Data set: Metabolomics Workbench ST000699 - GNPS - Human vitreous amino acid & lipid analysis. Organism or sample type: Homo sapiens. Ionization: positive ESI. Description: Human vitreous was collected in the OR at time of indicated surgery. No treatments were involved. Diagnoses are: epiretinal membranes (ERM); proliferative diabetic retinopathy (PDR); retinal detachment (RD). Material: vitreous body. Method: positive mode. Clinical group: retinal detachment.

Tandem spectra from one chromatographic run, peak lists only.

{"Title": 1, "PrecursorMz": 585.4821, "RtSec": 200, "peaks": [[59.063, 42], [78.011, 3], [413.260, 20], [465.218, 21], [465.249, 25], [481.202, 13], [481.244, 30], [481.267, 4], [483.256, 17], [499.247, 17], [499.268, 4], [499.293, 9], [502.963, 13], [525.207, 9], [525.245, 9], [525.268, 37], [543.264, 18], [585.477, 100]]}

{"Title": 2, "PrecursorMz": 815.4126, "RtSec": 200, "peaks": [[134.099, 3], [177.100, 1], [433.156, 3], [615.184, 4], [629.094, 3], [639.308, 7], [639.329, 14], [691.179, 3], [755.400, 18], [771.076, 6], [798.386, 14], [815.412, 100]]}

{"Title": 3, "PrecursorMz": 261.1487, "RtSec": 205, "peaks": [[56.971, 5], [98.976, 100], [99.978, 22], [116.988, 6], [140.002, 26], [141.006, 21], [141.038, 5], [158.015, 8], [158.996, 35], [159.024, 6], [159.033, 14], [160.000, 29], [160.038, 15], [177.007, 9], [199.026, 7], [201.025, 15], [201.070, 6], [220.027, 7], [220.060, 7], [242.988, 5]]}

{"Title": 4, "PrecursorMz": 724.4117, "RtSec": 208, "peaks": [[88.113, 27], [637.332, 10], [663.226, 5], [707.402, 2], [724.410, 100]]}

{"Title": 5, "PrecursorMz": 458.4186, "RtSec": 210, "peaks": [[88.113, 100], [337.251, 5], [398.293, 4], [441.224, 5]]}

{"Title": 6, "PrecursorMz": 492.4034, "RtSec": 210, "peaks": [[102.128, 100], [307.116, 5], [363.174, 21], [419.239, 13], [475.293, 21], [492.402, 26]]}

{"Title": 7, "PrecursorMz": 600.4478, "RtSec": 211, "peaks": [[133.065, 5], [177.091, 39], [177.113, 3], [327.248, 7], [327.265, 2], [327.291, 3], [411.342, 4], [415.229, 16], [439.377, 14], [532.279, 11], [600.445, 100]]}

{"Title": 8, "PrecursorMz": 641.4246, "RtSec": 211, "peaks": [[219.173, 100], [624.412, 15], [641.423, 65]]}

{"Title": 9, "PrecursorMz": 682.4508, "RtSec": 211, "peaks": [[59.064, 16], [119.088, 7], [133.068, 7], [279.117, 3], [411.195, 4], [531.284, 42], [665.345, 21], [665.364, 34], [682.445, 100]]}

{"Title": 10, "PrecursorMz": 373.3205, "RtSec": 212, "peaks": [[98.973, 10], [111.045, 5], [129.052, 12], [263.233, 7], [271.942, 100], [289.948, 35], [310.903, 8], [312.970, 8], [355.291, 19], [356.112, 36], [356.353, 8]]}

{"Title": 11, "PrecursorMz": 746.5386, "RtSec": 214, "peaks": [[133.063, 3], [177.091, 16], [413.266, 1], [413.277, 5], [547.310, 10], [729.313, 1], [729.331, 4], [746.540, 100]]}

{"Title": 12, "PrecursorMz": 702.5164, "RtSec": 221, "peaks": [[133.064, 2], [149.026, 2], [177.091, 16], [311.093, 1], [312.328, 7], [391.281, 5], [503.292, 1], [640.248, 7], [702.513, 100]]}

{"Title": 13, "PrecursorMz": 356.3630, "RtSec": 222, "peaks": [[59.063, 100], [88.115, 5], [161.103, 10], [227.127, 8], [249.186, 11], [298.305, 26], [303.300, 5], [339.260, 11], [339.340, 8]]}

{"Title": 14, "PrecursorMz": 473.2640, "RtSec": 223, "peaks": [[59.063, 34], [260.932, 4], [301.144, 18], [326.949, 5], [413.260, 100], [413.299, 10], [414.265, 63]]}

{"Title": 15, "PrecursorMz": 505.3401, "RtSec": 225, "peaks": [[59.063, 25], [60.079, 3], [133.062, 2], [133.069, 7], [505.338, 100]]}

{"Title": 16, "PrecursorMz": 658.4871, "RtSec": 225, "peaks": [[133.065, 2], [177.090, 27], [221.119, 1], [459.255, 7], [658.485, 100]]}

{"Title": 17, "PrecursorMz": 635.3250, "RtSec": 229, "peaks": [[163.115, 4], [173.154, 1], [219.172, 3], [223.046, 4], [241.195, 2], [245.116, 1], [271.207, 2], [279.108, 5], [335.173, 2], [361.098, 5], [411.083, 2], [450.886, 1], [467.137, 12], [470.909, 1], [487.223, 1], [488.916, 1], [510.890, 1], [523.195, 19], [579.263, 26], [579.353, 1], [626.971, 5], [635.323, 100]]}

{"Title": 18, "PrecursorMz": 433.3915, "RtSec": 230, "peaks": [[119.085, 21], [135.079, 14], [149.027, 8], [159.067, 7], [272.191, 7], [289.951, 7], [303.009, 11], [328.281, 7], [356.290, 5], [416.214, 100], [416.265, 5]]}

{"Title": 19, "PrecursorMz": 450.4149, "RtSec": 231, "peaks": [[59.063, 100], [60.066, 11], [151.096, 9], [347.314, 26], [347.331, 8], [391.279, 7], [433.388, 10]]}

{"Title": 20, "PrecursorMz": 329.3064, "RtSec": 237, "peaks": [[95.084, 4], [98.983, 10], [162.927, 7], [174.994, 4], [269.094, 7], [311.295, 18], [312.285, 7], [312.326, 100]]}

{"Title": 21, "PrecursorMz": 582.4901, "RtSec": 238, "peaks": [[71.089, 2], [87.081, 8], [89.062, 4], [133.085, 6], [177.105, 4], [191.148, 4], [192.117, 10], [192.148, 5], [197.225, 5], [221.146, 3], [265.170, 7], [283.177, 20], [373.332, 2], [438.835, 5], [479.392, 14], [526.191, 7], [533.447, 27], [537.369, 2], [564.330, 2], [565.282, 2], [565.379, 11], [582.493, 100]]}

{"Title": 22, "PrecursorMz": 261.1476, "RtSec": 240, "peaks": [[88.114, 4], [98.977, 100], [99.980, 37], [116.987, 7], [134.995, 4], [137.098, 4], [140.001, 25], [141.004, 28], [142.038, 9], [158.993, 11], [159.032, 12], [159.051, 6], [160.001, 30], [160.032, 10], [178.013, 8], [200.020, 5], [201.034, 12], [220.028, 4], [220.059, 9], [242.981, 12]]}

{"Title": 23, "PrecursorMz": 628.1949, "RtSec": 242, "peaks": [[223.063, 25], [266.995, 17], [281.049, 16], [285.013, 4], [297.078, 11], [341.018, 19], [355.069, 93], [359.023, 5], [371.103, 100], [429.087, 21], [445.120, 26], [593.153, 13], [628.192, 52]]}

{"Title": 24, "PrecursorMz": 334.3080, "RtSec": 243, "peaks": [[149.062, 3], [173.111, 14], [229.180, 8], [255.953, 16], [256.963, 13], [256.976, 8], [299.195, 7], [299.226, 20], [334.308, 100]]}

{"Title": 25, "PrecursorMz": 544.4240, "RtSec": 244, "peaks": [[155.143, 5], [327.254, 8], [355.284, 100], [383.315, 58]]}

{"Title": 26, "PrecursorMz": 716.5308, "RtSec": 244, "peaks": [[133.062, 1], [133.092, 1], [149.024, 3], [167.037, 1], [177.091, 21], [221.117, 1], [279.159, 3], [326.343, 8], [391.276, 6], [503.289, 2], [699.411, 2], [716.526, 100]]}

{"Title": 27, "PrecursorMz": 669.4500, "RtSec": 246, "peaks": [[219.174, 100], [279.095, 7], [413.265, 4], [596.366, 22], [669.458, 42]]}

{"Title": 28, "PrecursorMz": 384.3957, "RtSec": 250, "peaks": [[59.063, 100], [81.075, 7], [88.111, 5], [193.086, 6], [219.177, 4], [255.121, 8], [288.933, 18], [311.180, 5], [326.292, 8], [349.344, 7], [367.271, 20], [367.292, 4], [367.355, 49], [384.394, 56]]}

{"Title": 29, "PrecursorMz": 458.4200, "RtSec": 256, "peaks": [[88.113, 100], [173.040, 5], [311.935, 7], [326.181, 5], [338.975, 5], [356.970, 7], [357.270, 23], [371.986, 5], [398.291, 19], [416.306, 6], [441.277, 6], [458.423, 37]]}

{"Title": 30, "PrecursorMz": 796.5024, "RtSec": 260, "peaks": [[69.046, 8], [132.138, 2], [159.079, 4], [389.117, 2], [406.136, 4], [413.264, 2], [413.277, 3], [414.270, 3], [523.341, 4], [612.252, 4], [622.342, 1], [674.007, 5], [752.231, 2], [779.311, 15], [779.338, 1], [796.501, 100]]}

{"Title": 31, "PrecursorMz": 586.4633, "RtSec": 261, "peaks": [[88.113, 14], [89.058, 3], [117.093, 2], [119.090, 3], [133.066, 2], [133.086, 2], [149.096, 37], [177.112, 4], [183.209, 4], [397.302, 2], [413.264, 4], [413.286, 5], [425.365, 2], [537.407, 22], [537.437, 2], [569.335, 13], [569.410, 9], [586.469, 100]]}

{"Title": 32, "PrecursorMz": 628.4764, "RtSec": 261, "peaks": [[102.129, 2], [133.066, 2], [177.091, 32], [291.249, 2], [355.070, 6], [355.281, 2], [371.101, 6], [415.233, 7], [429.087, 2], [439.381, 3], [445.123, 3], [467.388, 2], [467.412, 2], [485.344, 2], [611.424, 10], [628.479, 100]]}

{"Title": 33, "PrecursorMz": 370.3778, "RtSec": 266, "peaks": [[59.062, 100], [88.117, 6], [95.088, 6], [205.114, 12], [275.239, 13], [312.318, 10], [312.333, 11], [325.982, 15], [329.249, 15], [335.284, 19], [353.343, 56], [370.373, 60]]}

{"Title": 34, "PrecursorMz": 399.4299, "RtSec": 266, "peaks": [[55.060, 4], [57.074, 7], [59.065, 5], [83.087, 4], [88.113, 92], [143.014, 6], [173.099, 17], [180.973, 5], [199.075, 40], [202.170, 6], [256.964, 34], [274.971, 7], [299.158, 75], [338.967, 100], [356.977, 33], [381.267, 5], [381.289, 5], [381.317, 11], [399.435, 5]]}

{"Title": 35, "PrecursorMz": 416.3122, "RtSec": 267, "peaks": [[89.057, 4], [113.097, 11], [119.084, 16], [135.079, 32], [143.102, 8], [191.143, 49], [193.122, 13], [199.078, 6], [207.933, 7], [247.207, 23], [271.189, 8], [287.165, 10], [299.162, 55], [303.144, 11], [311.930, 22], [319.292, 4], [336.305, 7], [343.229, 51], [399.220, 7], [399.250, 100], [399.339, 35], [416.317, 48]]}

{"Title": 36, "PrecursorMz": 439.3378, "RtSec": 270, "peaks": [[102.128, 50], [214.954, 6], [239.148, 5], [240.153, 5], [256.965, 3], [367.282, 6], [398.296, 6], [407.309, 5], [422.358, 4], [439.339, 100]]}

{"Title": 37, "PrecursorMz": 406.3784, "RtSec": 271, "peaks": [[59.065, 6], [69.048, 100], [223.063, 20], [229.174, 7], [244.912, 7], [281.042, 12], [297.093, 13], [371.231, 6], [371.247, 6], [389.103, 16], [406.382, 29]]}

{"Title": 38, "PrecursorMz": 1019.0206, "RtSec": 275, "peaks": [[344.350, 100], [681.368, 4], [681.682, 90], [1019.021, 8]]}

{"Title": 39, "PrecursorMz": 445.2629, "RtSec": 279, "peaks": [[179.005, 6], [263.060, 5], [296.961, 5], [296.999, 8], [338.939, 8], [427.249, 100], [427.268, 16]]}

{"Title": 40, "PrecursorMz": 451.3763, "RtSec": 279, "peaks": [[59.064, 10], [60.068, 2], [71.087, 1], [87.081, 1], [102.131, 1], [136.064, 2], [451.372, 100]]}

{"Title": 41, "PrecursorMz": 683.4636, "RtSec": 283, "peaks": [[510.189, 8], [511.188, 15], [566.250, 6], [567.255, 13], [621.306, 6], [622.312, 20], [623.315, 100], [683.459, 11]]}

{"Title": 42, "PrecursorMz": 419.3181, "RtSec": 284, "peaks": [[57.075, 9], [71.087, 27], [85.103, 16], [127.151, 29], [149.024, 100], [167.028, 15], [214.952, 6], [229.182, 11], [230.179, 20], [275.162, 23], [279.107, 7], [293.173, 10], [293.185, 12], [298.959, 7], [315.060, 6], [384.313, 33], [402.218, 6], [402.295, 4]]}

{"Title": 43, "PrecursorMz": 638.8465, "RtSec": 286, "peaks": [[215.144, 6], [223.053, 19], [271.207, 15], [279.116, 20], [335.179, 22], [397.062, 7], [433.155, 4], [453.124, 32], [509.185, 86], [565.247, 61], [621.309, 100], [622.321, 18], [622.942, 5]]}

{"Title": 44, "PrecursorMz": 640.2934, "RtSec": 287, "peaks": [[336.180, 4], [454.126, 6], [455.128, 6], [510.188, 17], [511.191, 27], [566.251, 8], [567.254, 25], [622.314, 11], [623.315, 100]]}

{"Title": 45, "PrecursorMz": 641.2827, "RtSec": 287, "peaks": [[455.130, 4], [511.191, 13], [512.192, 18], [567.251, 7], [568.256, 14], [623.315, 15], [624.319, 100]]}

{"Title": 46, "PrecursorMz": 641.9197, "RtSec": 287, "peaks": [[511.191, 9], [512.191, 15], [567.256, 6], [568.255, 14], [624.320, 100]]}

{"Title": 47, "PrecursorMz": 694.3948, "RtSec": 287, "peaks": [[74.098, 8], [253.261, 2], [453.125, 1], [509.178, 1], [565.239, 2], [579.531, 26], [621.308, 12], [694.399, 100]]}

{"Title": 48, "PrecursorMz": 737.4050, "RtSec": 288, "peaks": [[116.145, 54], [117.101, 32], [117.147, 5], [621.328, 20], [622.310, 5], [677.273, 37], [719.285, 100], [737.399, 100]]}

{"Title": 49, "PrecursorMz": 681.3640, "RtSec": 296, "peaks": [[59.063, 7], [509.185, 9], [565.247, 14], [621.310, 59], [622.311, 6], [681.369, 100]]}

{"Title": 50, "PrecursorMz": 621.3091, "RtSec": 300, "peaks": [[117.011, 1], [223.051, 1], [321.028, 2], [335.180, 1], [377.092, 1], [397.053, 1], [453.125, 2], [479.170, 1], [509.184, 12], [509.215, 1], [535.239, 2], [565.246, 18], [591.290, 2], [621.307, 100]]}

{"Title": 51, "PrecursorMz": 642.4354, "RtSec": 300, "peaks": [[105.070, 15], [385.295, 6], [505.356, 11], [625.406, 100], [642.436, 43]]}

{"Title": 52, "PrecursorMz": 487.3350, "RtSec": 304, "peaks": [[263.082, 11], [319.146, 14], [320.929, 4], [323.042, 3], [327.255, 3], [339.040, 7], [375.210, 68], [383.042, 5], [404.993, 3], [431.271, 43], [487.333, 100]]}

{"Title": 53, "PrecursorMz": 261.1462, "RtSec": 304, "peaks": [[98.975, 100], [99.979, 36], [116.985, 12], [140.001, 40], [141.006, 32], [141.036, 10], [158.020, 19], [158.056, 9], [158.996, 50], [159.033, 29], [159.058, 9], [159.996, 11], [160.005, 36], [160.033, 20], [177.009, 11], [177.045, 15], [201.026, 24], [220.058, 9]]}

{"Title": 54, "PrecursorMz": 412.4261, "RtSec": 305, "peaks": [[59.063, 100], [88.114, 9], [354.373, 13], [395.284, 13], [395.344, 5], [395.376, 5], [395.392, 29], [412.428, 88]]}

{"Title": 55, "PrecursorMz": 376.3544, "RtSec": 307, "peaks": [[57.073, 7], [88.116, 7], [95.088, 7], [109.104, 6], [127.109, 5], [155.109, 6], [201.146, 39], [215.123, 4], [256.153, 5], [256.964, 74], [274.972, 24], [316.011, 14], [341.232, 43], [341.264, 26], [341.301, 77], [341.322, 22], [359.165, 6], [359.318, 48], [376.356, 100]]}

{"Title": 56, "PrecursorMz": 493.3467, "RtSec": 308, "peaks": [[102.128, 24], [103.132, 6], [127.113, 1], [251.047, 1], [327.252, 7], [349.231, 6], [364.177, 5], [391.284, 3], [412.097, 1], [420.234, 5], [476.306, 5], [491.801, 2], [493.347, 100]]}

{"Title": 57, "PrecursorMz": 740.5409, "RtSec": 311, "peaks": [[88.113, 13], [350.343, 15], [350.380, 7], [413.258, 2], [413.277, 2], [414.263, 1], [516.218, 3], [582.111, 1], [740.545, 100]]}

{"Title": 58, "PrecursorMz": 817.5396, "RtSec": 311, "peaks": [[163.111, 7], [219.175, 13], [470.226, 5], [526.291, 5], [576.269, 19], [632.333, 28], [688.396, 67], [744.460, 15], [800.524, 5], [817.543, 100]]}

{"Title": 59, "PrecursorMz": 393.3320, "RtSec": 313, "peaks": [[57.073, 5], [71.088, 4], [149.023, 100], [150.026, 95], [151.029, 50], [167.033, 14], [168.036, 16], [169.041, 16], [261.151, 4], [280.166, 8], [281.168, 13], [393.331, 84]]}

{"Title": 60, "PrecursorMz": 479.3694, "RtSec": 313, "peaks": [[88.114, 56], [89.117, 11], [367.283, 24], [479.375, 100]]}

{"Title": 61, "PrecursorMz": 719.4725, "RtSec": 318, "peaks": [[219.174, 100], [496.277, 10], [646.381, 7], [702.449, 79], [702.486, 9], [719.470, 67]]}

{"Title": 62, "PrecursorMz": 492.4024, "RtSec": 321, "peaks": [[102.129, 100], [307.112, 11], [363.178, 9], [419.241, 5], [475.299, 21], [492.398, 36]]}

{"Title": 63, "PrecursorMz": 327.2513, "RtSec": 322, "peaks": [[57.073, 21], [59.059, 8], [67.057, 8], [109.101, 4], [127.111, 13], [152.061, 22], [153.064, 5], [204.939, 5], [224.963, 4], [229.101, 8], [251.055, 22], [327.251, 100]]}
